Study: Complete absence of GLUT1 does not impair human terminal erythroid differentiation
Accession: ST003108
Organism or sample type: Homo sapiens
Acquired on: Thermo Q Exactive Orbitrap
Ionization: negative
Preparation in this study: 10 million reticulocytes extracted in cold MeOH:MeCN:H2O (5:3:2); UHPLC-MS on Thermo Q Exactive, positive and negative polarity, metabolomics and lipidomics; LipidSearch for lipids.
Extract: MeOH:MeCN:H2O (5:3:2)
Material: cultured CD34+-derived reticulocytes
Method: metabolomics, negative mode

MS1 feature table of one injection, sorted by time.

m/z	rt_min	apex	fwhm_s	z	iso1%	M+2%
392.9382	4.04	1.3e4	7	-	-	-
326.9088	4.04	1.3e4	7	-	-	-
328.9009	4.04	1.1e4	7	-	-	-
223.0198	4.04	1.1e4	6	-	-	-
208.9205	4.04	9.5e3	11	-	-	-
224.9334	4.04	9.4e3	8	-	-	-
434.9485	4.04	9.3e3	6	-	-	-
352.8628	4.04	9.0e3	9	-	-	-
350.8702	4.04	8.8e3	6	-	-	-
302.9161	4.04	8.3e3	9	-	-	-
104.9524	4.04	7.8e3	15	-	-	-
378.9225	4.04	7.2e3	7	-	-	-
386.9429	4.04	6.5e3	10	-	-	-
272.9005	4.04	6.3e3	6	-	-	-
410.9874	4.04	5.7e3	6	-	-	-
362.8914	4.04	5.7e3	5	-	-	-
202.9520	4.04	5.7e3	7	-	-	-
221.9131	4.04	4.9e3	8	-	-	-
364.9607	4.04	4.3e3	8	-	-	-
249.9555	4.04	4.1e3	9	-	-	-
198.9358	4.04	4.1e3	8	-	-	-
444.8943	4.04	3.9e3	9	-	-	-
226.9310	4.04	3.8e3	8	-	-	-
506.8317	4.04	3.7e3	3	-	-	-
184.9151	4.04	3.7e3	16	-	-	-
280.8511	4.04	3.7e3	5	-	-	-
434.8658	4.04	3.6e3	7	-	-	-
289.9483	4.04	3.6e3	7	-	-	-
312.8933	4.04	3.5e3	9	-	-	-
198.9748	4.04	3.4e3	8	-	-	-
302.8645	4.04	3.3e3	8	-	-	-
522.8634	4.04	3.1e3	7	-	-	-
320.9135	4.04	3.1e3	11	-	-	-
346.9113	4.04	2.6e3	6	-	-	-
224.0317	4.04	2.5e3	6	-	-	-
384.8676	4.04	2.5e3	5	-	-	-
312.8622	4.04	2.4e3	6	-	-	-
450.8969	4.04	2.2e3	6	-	-	-
190.9542	4.05	5.0e4	10	-	-	-
232.9652	4.05	4.6e4	10	-	-	-
310.9351	4.05	3.7e4	8	-	-	-
222.9363	4.05	2.9e4	10	-	-	-
118.9681	4.05	2.4e4	8	-	-	-
244.9629	4.05	2.3e4	9	-	-	-
334.8962	4.05	2.1e4	8	-	-	-
272.9581	4.05	2.0e4	11	-	-	-
162.9669	4.05	1.9e4	32	-	-	-
146.9647	4.05	1.9e4	12	-	-	-
206.8973	4.05	1.8e4	15	-	-	-
244.8745	4.05	1.8e4	9	-	-	-
294.9036	4.05	1.8e4	9	-	-	-
244.9055	4.05	1.7e4	9	-	-	-
143.9902	4.05	1.7e4	10	-	-	-
256.9267	4.05	1.7e4	10	-	-	-
178.9331	4.05	1.5e4	9	-	-	-
400.8678	4.05	1.3e4	7	-	-	-
286.8905	4.05	1.3e4	9	-	-	-
246.8978	4.05	1.3e4	8	-	-	-
296.9193	4.05	1.0e4	6	-	-	-
338.9299	4.05	9.1e3	12	-	-	-
368.8936	4.05	8.5e3	7	-	-	-
230.9472	4.05	7.4e3	7	-	-	-
354.9612	4.05	7.1e3	8	-	-	-
290.9244	4.05	6.6e3	7	-	-	-
205.9733	4.05	5.6e3	8	-	-	-
416.8420	4.05	5.3e3	6	-	-	-
410.9044	4.05	5.0e3	7	-	-	-
345.0157	4.05	4.8e3	6	-	-	-
420.9330	4.05	4.8e3	10	-	-	-
198.8916	4.05	4.7e3	7	-	-	-
408.9121	4.05	4.7e3	7	-	-	-
474.9413	4.05	4.6e3	8	-	-	-
432.8731	4.05	4.6e3	5	-	-	-
288.9320	4.05	4.5e3	6	-	-	-
206.9493	4.05	4.4e3	11	-	-	-
440.8606	4.05	4.3e3	5	-	-	-
350.8388	4.05	3.8e3	7	-	-	-
288.9011	4.05	3.8e3	6	-	-	-
306.9188	4.05	3.8e3	8	-	-	-
248.9967	4.05	3.8e3	9	-	-	-
344.9580	4.05	3.7e3	7	-	-	-
276.9429	4.05	3.5e3	19	-	-	-
200.8885	4.05	3.5e3	11	-	-	-
331.0000	4.05	3.5e3	10	-	-	-
366.8705	4.05	3.4e3	6	-	-	-
426.9350	4.05	3.2e3	5	-	-	-
284.9558	4.05	3.2e3	6	-	-	-
368.8366	4.05	2.9e3	9	-	-	-
99.0436	4.05	2.1e3	5	-	-	-
102.9553	4.06	2.6e4	12	-	-	-
368.9769	4.06	1.2e4	7	-	-	-
314.9688	4.06	1.2e4	10	-	-	-
416.8994	4.06	1.1e4	6	-	-	-
310.8777	4.06	8.9e3	8	-	-	-
458.9100	4.06	7.6e3	6	-	-	-
248.9133	4.06	6.6e3	9	-	-	-
302.9476	4.06	6.0e3	10	-	-	-
194.9879	4.06	4.6e3	11	-	-	-
186.9381	4.06	4.5e3	11	-	-	-
184.9491	4.06	4.2e3	24	-	-	-
222.9154	4.06	3.9e3	12	-	-	-
278.9031	4.06	3.5e3	8	-	-	-
171.0265	4.06	3.4e3	10	-	-	-
207.9445	4.06	3.3e3	9	-	-	-
96.9868	4.06	3.2e3	9	-	-	-
291.0075	4.06	3.1e3	10	-	-	-
186.9286	4.06	2.7e3	9	-	-	-
238.9678	4.06	2.6e3	5	-	-	-
354.9039	4.06	2.6e3	8	-	-	-
234.9810	4.06	2.5e3	6	-	-	-
198.9652	4.07	9.3e3	9	-	-	-
344.9320	4.07	8.7e3	7	-	-	-
482.8708	4.07	4.7e3	7	-	-	-
300.9530	4.07	4.5e3	6	-	-	-
396.9717	4.07	4.2e3	6	-	-	-
258.9423	4.07	4.2e3	12	-	-	-
350.9452	4.07	3.9e3	6	-	-	-
164.9630	4.07	3.7e3	11	-	-	-
308.9160	4.07	3.5e3	14	-	-	-
306.9371	4.07	3.5e3	10	-	-	-
344.8751	4.07	3.4e3	7	-	-	-
314.8856	4.07	3.3e3	7	-	-	-
474.8838	4.07	3.1e3	4	-	-	-
458.8268	4.07	2.8e3	4	-	-	-
330.9427	4.07	2.7e3	7	-	-	-
498.8453	4.07	2.6e3	5	-	-	-
394.8961	4.07	2.3e3	6	-	-	-
125.0343	4.07	2.2e3	7	-	-	-
220.9358	4.09	3.4e3	10	-	-	-
211.0396	4.10	3.5e3	16	-	-	-
157.0107	4.10	3.2e3	22	-	-	-
378.8652	4.11	2.1e3	3	-	-	-
194.8762	4.12	2.5e3	9	-	-	-
91.0280	4.12	1.6e3	12	-	-	-
596.1010	4.14	2.4e3	7	-	-	-
127.0387	4.14	2.1e3	3	-	-	-
88.0025	4.14	2.1e3	4	-	-	-
320.8875	4.14	1.6e3	5	-	-	-
254.8648	4.15	1.5e3	8	-	-	-
269.2486	4.15	1.4e3	7	-	-	-
152.8855	4.16	2.6e3	8	-	-	-
196.9281	4.16	2.5e3	17	-	-	-
125.0231	4.16	2.1e3	12	-	-	-
671.1001	4.16	1.8e3	5	-	-	-
264.9158	4.16	1.8e3	5	-	-	-
113.0594	4.16	1.7e3	5	-	-	-
118.9254	4.17	1.2e4	2	-	-	-
77.9681	4.17	1.9e3	3	-	-	-
522.0831	4.17	1.4e3	5	-	-	-
189.0297	4.19	2.3e3	9	-	-	-
96.9833	4.19	1.8e3	10	-	-	-
241.0623	4.19	1.5e3	5	-	-	-
320.8615	4.20	2.3e3	5	-	-	-
284.8984	4.20	1.7e3	3	-	-	-
200.9495	4.20	1.6e3	17	-	-	-
144.0654	4.20	1.5e3	13	-	-	-
228.2046	4.21	2.4e3	5	-	-	-
191.1069	4.21	1.9e3	4	-	-	-
426.9350	4.21	1.5e3	5	-	-	-
154.9740	4.21	1.4e3	7	-	-	-
224.0319	4.22	2.1e3	12	-	-	-
210.9002	4.22	1.6e3	9	-	-	-
141.0697	4.22	1.6e3	17	-	-	-
204.9032	4.22	2.5e3	29	-	-	-
168.0091	4.22	2.0e3	7	-	-	-
803.1064	4.22	1.9e3	10	-	-	-
655.1592	4.22	1.9e3	8	-	-	-
236.9920	4.22	1.3e3	7	-	-	-
298.0467	4.22	1.3e3	4	-	-	-
222.9314	4.22	1.3e3	4	-	-	-
177.8880	4.23	1.6e3	23	-	-	-
115.0750	4.24	2.5e4	44	-	-	-
118.9255	4.24	1.3e4	7	-	-	-
91.0282	4.24	2.6e3	13	-	-	-
97.0392	4.24	1.5e3	5	-	-	-
118.9314	4.25	4.5e3	10	-	-	-
140.9845	4.25	3.6e3	4	-	-	-
258.9207	4.25	2.8e3	6	-	-	-
597.0989	4.25	2.1e3	14	-	-	-
103.0022	4.25	2.0e3	4	-	-	-
116.9611	4.25	2.0e3	10	-	-	-
817.1581	4.25	1.9e3	4	-	-	-
174.8600	4.26	2.9e3	24	-	-	-
149.0596	4.26	2.5e3	11	-	-	-
266.9417	4.26	1.9e3	18	-	-	-
210.8481	4.26	1.9e3	5	-	-	-
183.1018	4.26	1.9e3	3	-	-	-
172.9280	4.26	1.6e3	7	-	-	-
351.2029	4.26	1.5e3	7	-	-	-
262.8527	4.27	2.2e3	33	-	-	-
144.9742	4.27	2.2e3	7	-	-	-
100.9635	4.27	2.1e3	14	-	-	-
114.0546	4.27	2.1e3	33	-	-	-
134.0347	4.27	1.8e3	4	-	-	-
174.9914	4.27	1.6e3	6	-	-	-
107.0236	4.27	1.6e3	4	-	-	-
153.0909	4.27	1.5e3	3	-	-	-
127.0500	4.27	1.4e3	6	-	-	-
288.9010	4.27	1.3e3	5	-	-	-
270.8599	4.28	5.4e3	29	-	-	-
